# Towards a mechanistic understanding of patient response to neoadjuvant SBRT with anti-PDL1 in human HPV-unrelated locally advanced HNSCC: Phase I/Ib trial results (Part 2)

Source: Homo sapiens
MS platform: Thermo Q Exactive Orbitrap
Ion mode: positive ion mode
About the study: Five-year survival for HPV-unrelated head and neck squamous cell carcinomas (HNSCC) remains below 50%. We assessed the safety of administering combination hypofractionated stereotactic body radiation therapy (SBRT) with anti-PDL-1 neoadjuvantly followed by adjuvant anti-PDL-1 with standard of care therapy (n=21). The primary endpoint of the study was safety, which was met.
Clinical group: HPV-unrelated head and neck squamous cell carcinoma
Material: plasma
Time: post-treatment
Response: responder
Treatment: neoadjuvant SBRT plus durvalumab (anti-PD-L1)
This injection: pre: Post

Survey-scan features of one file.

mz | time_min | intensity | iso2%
167.017 | 0.92 | 5.4e4 | -
288.983 | 0.92 | 5.3e4 | -
299.932 | 0.92 | 4.8e4 | -
362.983 | 0.92 | 4.7e4 | -
304.998 | 0.92 | 4.7e4 | -
96.515 | 0.92 | 3.7e4 | -
313.034 | 0.92 | 3.6e4 | -
125.096 | 0.92 | 3.5e4 | -
240.987 | 0.93 | 1.2e5 | -
214.003 | 0.93 | 8.9e4 | -
350.015 | 0.93 | 6.0e4 | -
127.075 | 0.93 | 5.3e4 | -
342.015 | 0.93 | 4.9e4 | -
282.930 | 0.93 | 4.8e4 | -
317.939 | 0.93 | 3.7e4 | -
107.019 | 0.93 | 3.2e4 | -
169.013 | 0.93 | 3.0e4 | -
144.997 | 0.93 | 7.4e4 | -
172.992 | 0.93 | 5.8e4 | -
674.834 | 0.93 | 4.0e4 | -
219.966 | 0.94 | 1.5e5 | -
153.002 | 0.94 | 4.8e4 | -
153.998 | 0.94 | 5.0e5 | -
332.977 | 0.94 | 1.5e5 | -
309.961 | 0.94 | 4.2e4 | -
99.014 | 0.95 | 4.3e4 | -
315.079 | 0.95 | 3.4e4 | -
187.940 | 0.96 | 3.2e4 | -
172.977 | 0.96 | 3.1e5 | -
306.003 | 0.96 | 3.3e4 | -
674.809 | 0.96 | 3.0e4 | -
118.050 | 0.96 | 3.0e4 | -
154.997 | 0.97 | 4.1e4 | -
199.169 | 0.97 | 2.8e4 | -
331.915 | 0.97 | 2.8e4 | -
338.035 | 0.97 | 2.7e4 | -
228.232 | 0.97 | 2.6e4 | -
291.951 | 0.98 | 3.3e5 | -
224.039 | 0.98 | 2.0e5 | -
201.024 | 0.98 | 4.8e4 | -
143.107 | 0.98 | 2.8e4 | -
534.941 | 0.98 | 2.5e4 | -
281.922 | 0.99 | 1.8e5 | -
181.993 | 0.99 | 9.6e4 | -
155.994 | 0.99 | 5.9e4 | -
152.003 | 0.99 | 5.2e4 | -
158.977 | 0.99 | 4.1e4 | -
163.075 | 0.99 | 2.8e4 | -
244.987 | 0.99 | 2.7e4 | -
196.045 | 0.99 | 3.4e5 | -
81.053 | 0.99 | 1.9e5 | -
179.093 | 0.99 | 4.3e4 | -
195.049 | 0.99 | 4.3e4 | -
198.041 | 0.99 | 3.7e4 | -
130.982 | 1.00 | 5.7e4 | -
194.049 | 1.00 | 3.5e4 | -
154.936 | 1.00 | 3.5e4 | -
224.988 | 1.00 | 2.9e4 | -
75.063 | 1.00 | 2.3e4 | -
112.520 | 1.01 | 7.1e4 | -
252.943 | 1.01 | 2.8e4 | -
102.066 | 1.03 | 3.9e4 | -
83.085 | 1.03 | 3.1e4 | -
101.096 | 1.03 | 3.1e4 | -
157.097 | 1.03 | 2.5e4 | -
227.039 | 1.03 | 3.3e4 | -
349.993 | 1.03 | 3.3e4 | -
101.011 | 1.03 | 2.6e4 | -
70.013 | 1.03 | 2.4e4 | -
100.014 | 1.04 | 8.9e4 | -
194.117 | 1.04 | 8.6e4 | -
218.048 | 1.04 | 4.1e4 | -
234.956 | 1.04 | 3.3e4 | -
298.949 | 1.04 | 2.9e4 | -
214.988 | 1.04 | 2.8e4 | -
220.051 | 1.04 | 2.8e4 | -
147.047 | 1.04 | 2.7e4 | -
79.021 | 1.05 | 3.4e5 | -
112.520 | 1.05 | 7.8e4 | -
162.149 | 1.05 | 7.6e4 | -
283.919 | 1.05 | 6.4e4 | -
243.027 | 1.05 | 5.1e4 | -
87.044 | 1.05 | 5.0e4 | -
264.964 | 1.05 | 4.9e4 | -
226.084 | 1.05 | 4.1e4 | -
381.986 | 1.05 | 3.9e4 | -
232.953 | 1.05 | 3.6e4 | -
102.536 | 1.05 | 3.6e4 | -
85.028 | 1.05 | 2.8e4 | -
139.112 | 1.05 | 2.8e4 | -
116.524 | 1.05 | 2.6e4 | -
244.998 | 1.05 | 3.3e4 | -
164.074 | 1.05 | 3.3e4 | -
154.050 | 1.06 | 2.4e4 | -
162.058 | 1.06 | 2.7e4 | -
163.075 | 1.06 | 2.5e4 | -
147.113 | 1.06 | 2.2e4 | -
88.023 | 1.08 | 2.8e4 | -
139.963 | 1.08 | 2.5e4 | -
153.066 | 1.09 | 1.4e5 | -
160.097 | 1.09 | 4.2e4 | -
299.933 | 1.09 | 3.7e4 | -
103.956 | 1.09 | 2.8e4 | -
112.076 | 1.09 | 2.6e4 | -
155.070 | 1.09 | 2.5e4 | -
136.062 | 1.09 | 2.3e4 | -
181.026 | 1.09 | 1.1e5 | -
133.930 | 1.09 | 7.3e4 | -
198.052 | 1.09 | 4.0e4 | -
295.988 | 1.09 | 3.0e4 | -
235.169 | 1.09 | 2.5e4 | -
218.139 | 1.10 | 7.3e4 | -
338.034 | 1.10 | 2.7e4 | -
79.042 | 1.11 | 4.0e5 | -
138.480 | 1.11 | 2.8e4 | -
297.897 | 1.11 | 2.6e4 | -
101.011 | 1.11 | 2.5e4 | -
171.034 | 1.12 | 1.2e5 | -
188.978 | 1.12 | 9.6e4 | -
236.957 | 1.12 | 8.5e4 | -
194.096 | 1.12 | 5.0e4 | -
238.952 | 1.12 | 4.4e4 | -
142.967 | 1.12 | 4.0e4 | -
298.949 | 1.12 | 3.5e4 | -
324.946 | 1.12 | 3.4e4 | -
116.524 | 1.12 | 3.2e4 | -
145.980 | 1.12 | 2.9e4 | -
153.033 | 1.12 | 2.8e4 | -
171.138 | 1.12 | 2.1e4 | -
174.957 | 1.12 | 4.8e5 | -
158.003 | 1.12 | 4.6e5 | -
167.013 | 1.12 | 3.2e5 | -
177.952 | 1.12 | 2.4e5 | -
176.953 | 1.12 | 2.2e5 | -
125.986 | 1.12 | 2.1e5 | -
143.959 | 1.12 | 1.5e5 | -
237.954 | 1.12 | 1.1e5 | -
100.967 | 1.12 | 1.0e5 | -
145.134 | 1.12 | 9.9e4 | -
199.029 | 1.12 | 9.8e4 | -
143.118 | 1.12 | 9.4e4 | -
242.034 | 1.12 | 8.8e4 | -
134.928 | 1.12 | 7.5e4 | -
131.930 | 1.12 | 6.4e4 | -
149.940 | 1.12 | 6.3e4 | -
87.055 | 1.12 | 5.8e4 | -
129.102 | 1.12 | 5.6e4 | -
222.081 | 1.12 | 5.5e4 | -
99.014 | 1.12 | 5.4e4 | -
334.911 | 1.12 | 4.9e4 | -
185.114 | 1.12 | 4.8e4 | -
159.113 | 1.12 | 4.3e4 | -
199.999 | 1.12 | 4.2e4 | -
219.975 | 1.12 | 4.0e4 | -
139.087 | 1.12 | 3.9e4 | -
133.101 | 1.12 | 3.9e4 | -
119.957 | 1.12 | 3.8e4 | -
331.915 | 1.12 | 3.8e4 | -
208.191 | 1.12 | 3.8e4 | -
232.980 | 1.12 | 3.6e4 | -
301.140 | 1.12 | 3.5e4 | -
127.087 | 1.12 | 3.4e4 | -
333.914 | 1.12 | 3.2e4 | -
347.012 | 1.12 | 3.0e4 | -
110.009 | 1.12 | 2.4e4 | -
161.128 | 1.12 | 2.2e4 | -
234.133 | 1.12 | 2.1e4 | -
159.084 | 1.12 | 2.1e4 | -
127.075 | 1.13 | 4.1e4 | -
101.011 | 1.13 | 2.9e4 | -
189.980 | 1.13 | 2.7e4 | -
94.545 | 1.13 | 2.3e4 | -
103.095 | 1.14 | 9.4e4 | -
131.534 | 1.15 | 4.3e5 | -
122.547 | 1.15 | 9.6e4 | -
130.123 | 1.15 | 3.2e4 | -
101.011 | 1.15 | 2.9e4 | -
127.123 | 1.16 | 5.6e4 | -
207.149 | 1.16 | 5.1e4 | -
190.017 | 1.16 | 3.8e4 | -
253.074 | 1.16 | 3.6e4 | -
211.136 | 1.16 | 3.4e4 | -
187.984 | 1.16 | 3.1e4 | -
200.996 | 1.16 | 2.7e4 | -
181.122 | 1.16 | 2.7e4 | -
152.071 | 1.16 | 2.3e4 | -
70.492 | 1.16 | 2.2e4 | -
87.092 | 1.17 | 2.4e5 | -
112.520 | 1.17 | 9.6e4 | -
178.949 | 1.17 | 9.3e4 | -
198.017 | 1.17 | 3.8e4 | -
116.053 | 1.17 | 3.1e4 | -
204.989 | 1.17 | 3.0e4 | -
298.894 | 1.17 | 3.0e4 | -
102.536 | 1.17 | 2.7e4 | -
313.998 | 1.17 | 2.6e4 | -
136.925 | 1.17 | 2.6e4 | -
674.834 | 1.17 | 2.4e4 | -
137.096 | 1.17 | 2.2e4 | -
83.038 | 1.17 | 2.2e4 | -
227.200 | 1.17 | 2.1e4 | -
251.074 | 1.17 | 4.3e4 | -
124.039 | 1.17 | 3.1e4 | -
156.997 | 1.17 | 2.5e4 | -
151.035 | 1.18 | 1.8e5 | -
128.118 | 1.18 | 5.9e4 | -
141.102 | 1.18 | 5.5e4 | -
110.060 | 1.18 | 4.5e4 | -
201.976 | 1.18 | 3.1e4 | -
157.097 | 1.18 | 2.9e4 | -
193.989 | 1.18 | 2.8e4 | -
342.015 | 1.18 | 2.7e4 | -
116.082 | 1.18 | 2.5e4 | -
152.003 | 1.18 | 2.5e4 | -
119.014 | 1.18 | 2.3e4 | -
183.029 | 1.18 | 2.3e4 | -
252.071 | 1.18 | 4.6e5 | -
201.008 | 1.18 | 1.9e5 | -
266.123 | 1.18 | 1.4e5 | -
102.013 | 1.18 | 1.1e5 | -
99.014 | 1.18 | 6.4e4 | -
250.075 | 1.18 | 5.7e4 | -
244.154 | 1.18 | 5.6e4 | -
254.067 | 1.18 | 3.5e4 | -
185.128 | 1.18 | 3.2e4 | -
303.921 | 1.18 | 3.0e4 | -
208.039 | 1.18 | 2.9e4 | -
96.961 | 1.18 | 2.8e4 | -
371.020 | 1.18 | 2.3e4 | -
100.510 | 1.19 | 5.0e5 | -
101.509 | 1.19 | 7.5e4 | -
101.011 | 1.20 | 3.1e4 | -
229.055 | 1.21 | 7.0e4 | -
88.503 | 1.21 | 5.3e4 | -
266.086 | 1.21 | 5.1e4 | -
226.073 | 1.21 | 4.5e4 | -
155.991 | 1.21 | 3.0e4 | -
70.492 | 1.21 | 2.0e4 | -
115.095 | 1.21 | 2.0e4 | -
657.819 | 1.21 | 1.1e5 | -
223.080 | 1.21 | 5.0e4 | -
78.999 | 1.21 | 3.7e4 | -
127.074 | 1.21 | 3.4e4 | -
225.079 | 1.21 | 3.0e4 | -
138.980 | 1.21 | 2.9e4 | -
97.040 | 1.21 | 2.6e4 | -
195.088 | 1.21 | 2.5e4 | -
193.965 | 1.22 | 6.1e4 | -
225.075 | 1.22 | 2.5e4 | -
234.133 | 1.22 | 2.1e4 | -
84.960 | 1.22 | 1.9e4 | -
140.082 | 1.24 | 4.8e4 | -
95.044 | 1.24 | 2.2e4 | -
205.045 | 1.24 | 3.3e4 | -
98.071 | 1.26 | 8.1e4 | -
132.066 | 1.26 | 2.3e4 | -
187.008 | 1.26 | 2.1e4 | -
335.977 | 1.26 | 3.0e4 | -
86.084 | 1.26 | 2.8e4 | -
116.524 | 1.26 | 2.6e4 | -
237.945 | 1.26 | 2.5e4 | -
237.020 | 1.26 | 2.4e4 | -
70.013 | 1.26 | 2.3e4 | -
140.011 | 1.26 | 2.1e4 | -
141.959 | 1.27 | 4.6e5 | -
172.956 | 1.27 | 3.5e5 | -
171.993 | 1.27 | 3.4e5 | -
130.008 | 1.27 | 2.9e5 | -
75.055 | 1.27 | 2.6e5 | -
148.018 | 1.27 | 1.6e5 | -
100.513 | 1.27 | 1.4e5 | -
132.957 | 1.27 | 1.2e5 | -
174.953 | 1.27 | 7.6e4 | -
189.959 | 1.27 | 7.2e4 | -
99.055 | 1.27 | 6.8e4 | -
145.954 | 1.27 | 6.7e4 | -
119.081 | 1.27 | 6.5e4 | -
97.514 | 1.27 | 6.2e4 | -
100.087 | 1.27 | 5.0e4 | -
200.996 | 1.27 | 3.9e4 | -
115.954 | 1.27 | 3.6e4 | -
270.899 | 1.27 | 3.5e4 | -
203.994 | 1.27 | 3.5e4 | -
158.972 | 1.27 | 3.4e4 | -
182.022 | 1.27 | 3.3e4 | -
234.956 | 1.27 | 3.3e4 | -
184.026 | 1.27 | 2.8e4 | -
139.963 | 1.27 | 2.7e4 | -
152.071 | 1.27 | 2.7e4 | -
250.941 | 1.27 | 2.7e4 | -
153.936 | 1.27 | 2.7e4 | -
208.039 | 1.27 | 2.6e4 | -
371.019 | 1.27 | 2.6e4 | -
252.943 | 1.27 | 2.6e4 | -
351.012 | 1.27 | 2.5e4 | -
295.988 | 1.27 | 2.4e4 | -
227.200 | 1.27 | 2.4e4 | -
201.972 | 1.27 | 2.4e4 | -
159.006 | 1.27 | 2.0e4 | -
168.123 | 1.27 | 2.0e4 | -
99.014 | 1.28 | 6.3e4 | -
342.015 | 1.28 | 2.3e4 | -
75.935 | 1.28 | 1.7e4 | -
88.023 | 1.28 | 3.1e4 | -
70.029 | 1.29 | 5.1e4 | -
156.077 | 1.29 | 2.1e4 | -
151.075 | 1.29 | 2.3e4 | -
179.093 | 1.31 | 3.4e4 | -
99.014 | 1.32 | 6.7e4 | -
100.039 | 1.32 | 6.1e4 | -
152.003 | 1.32 | 2.8e4 | -
117.970 | 1.33 | 1.5e5 | -
88.039 | 1.33 | 8.8e4 | -
151.941 | 1.33 | 8.0e4 | -
79.018 | 1.33 | 5.3e4 | -
155.974 | 1.33 | 5.0e4 | -
169.960 | 1.33 | 3.3e4 | -
369.351 | 1.33 | 2.8e4 | -
214.988 | 1.33 | 2.8e4 | -
184.946 | 1.33 | 2.4e4 | -
101.011 | 1.33 | 2.4e4 | -
313.998 | 1.33 | 2.3e4 | -
170.961 | 1.33 | 2.2e4 | -
124.978 | 1.33 | 1.8e4 | -
148.977 | 1.33 | 1.1e5 | -
152.939 | 1.33 | 1.1e5 | -
176.013 | 1.33 | 8.9e4 | -
180.950 | 1.33 | 5.9e4 | -
191.956 | 1.33 | 2.2e4 | -
85.028 | 1.33 | 2.1e4 | -
149.988 | 1.33 | 2.1e4 | -
162.967 | 1.34 | 4.2e5 | -
126.972 | 1.34 | 3.9e5 | -
134.972 | 1.34 | 3.1e5 | -
190.979 | 1.34 | 2.8e5 | -
120.024 | 1.34 | 2.4e5 | -
131.974 | 1.34 | 2.0e5 | -
159.969 | 1.34 | 1.9e5 | -
116.972 | 1.34 | 1.7e5 | -
149.953 | 1.34 | 1.5e5 | -
161.970 | 1.34 | 1.5e5 | -
130.966 | 1.34 | 1.5e5 | -
131.082 | 1.34 | 1.4e5 | -
133.975 | 1.34 | 9.9e4 | -
151.950 | 1.34 | 9.2e4 | -
118.967 | 1.34 | 8.3e4 | -
143.997 | 1.34 | 8.1e4 | -
122.547 | 1.34 | 7.5e4 | -
167.963 | 1.34 | 5.8e4 | -
111.968 | 1.34 | 5.5e4 | -
128.019 | 1.34 | 4.7e4 | -
171.959 | 1.34 | 4.6e4 | -
77.999 | 1.34 | 2.9e4 | -
189.997 | 1.34 | 2.7e4 | -
163.998 | 1.34 | 2.6e4 | -
95.044 | 1.34 | 2.4e4 | -
142.097 | 1.34 | 2.4e4 | -
126.103 | 1.34 | 1.0e5 | -
163.965 | 1.34 | 6.5e4 | -
140.962 | 1.34 | 5.0e4 | -
135.970 | 1.34 | 4.8e4 | -
188.998 | 1.34 | 2.6e4 | -
116.524 | 1.34 | 2.6e4 | -
201.972 | 1.35 | 2.3e4 | -
108.067 | 1.36 | 2.5e4 | -
114.964 | 1.36 | 2.2e4 | -
182.948 | 1.37 | 5.3e4 | -
136.062 | 1.37 | 4.4e4 | -
408.041 | 1.37 | 4.2e4 | -
117.066 | 1.37 | 3.9e4 | -
125.530 | 1.37 | 3.6e4 | -
153.033 | 1.37 | 2.8e4 | -
94.065 | 1.37 | 2.7e4 | -
139.924 | 1.37 | 2.5e4 | -
192.976 | 1.38 | 1.5e5 | -
140.982 | 1.38 | 1.1e5 | -
194.975 | 1.38 | 1.0e5 | -
110.522 | 1.38 | 7.8e4 | -
127.075 | 1.38 | 5.1e4 | -
132.035 | 1.38 | 4.5e4 | -
187.984 | 1.38 | 2.3e4 | -
110.060 | 1.38 | 2.2e4 | -
167.977 | 1.38 | 1.5e5 | -
176.972 | 1.38 | 1.2e5 | -
164.995 | 1.38 | 2.9e4 | -
118.065 | 1.38 | 2.5e4 | -
141.979 | 1.39 | 1.2e5 | -
534.941 | 1.39 | 4.5e4 | -
102.536 | 1.39 | 2.7e4 | -
223.096 | 1.39 | 2.2e4 | -
166.943 | 1.39 | 2.1e4 | -
116.966 | 1.39 | 6.2e4 | -
153.949 | 1.39 | 5.2e4 | -
161.003 | 1.39 | 3.8e4 | -
96.515 | 1.39 | 2.8e4 | -
195.138 | 1.40 | 1.9e4 | -
162.998 | 1.41 | 3.7e5 | -
186.956 | 1.41 | 2.5e5 | -
190.993 | 1.41 | 2.5e5 | -
138.986 | 1.41 | 1.7e5 | -
